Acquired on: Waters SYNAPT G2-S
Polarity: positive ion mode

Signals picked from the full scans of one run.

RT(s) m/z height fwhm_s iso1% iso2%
34 133.086 9.6e2 11 - -
34 577.304 9.2e2 34 - -
34 595.316 9.1e2 29 - -
34 209.116 8.5e2 21 - -
34 681.337 7.6e2 23 - -
37 297.216 8.8e2 15 - -
37 401.015 7.7e2 15 - -
37 577.516 5.7e2 23 - -
39 537.394 1.3e3 17 - -
39 515.411 1.0e3 19 - -
39 352.192 9.4e2 38 - -
39 264.082 7.0e2 23 - -
39 161.058 6.6e2 17 - -
41 551.630 9.0e2 30 - -
41 388.038 8.8e2 32 - -
41 603.321 7.0e2 17 - -
41 274.168 5.9e2 19 - -
41 460.190 5.0e2 11 - -
43 553.367 1.8e3 17 - -
43 840.636 7.6e2 23 - -
43 381.109 6.7e2 17 - -
43 502.102 5.7e2 9 - -
45 691.490 1.0e3 38 - -
45 186.185 8.1e2 36 - -
45 330.058 6.4e2 23 - -
45 199.095 6.4e2 13 - -
49 136.087 1.8e3 21 - -
49 863.541 8.9e2 32 - -
49 341.195 8.7e2 29 - -
49 245.226 8.1e2 17 - -
49 720.519 7.9e2 19 - -
49 165.113 7.5e2 17 - -
49 483.368 7.1e2 23 - -
49 479.271 6.9e2 21 - -
49 445.527 6.0e2 15 - -
49 857.695 5.3e2 19 - -
51 552.505 1.0e3 68 - -
51 761.566 9.4e2 61 - -
51 506.184 7.6e2 19 - -
51 240.885 6.7e2 47 - -
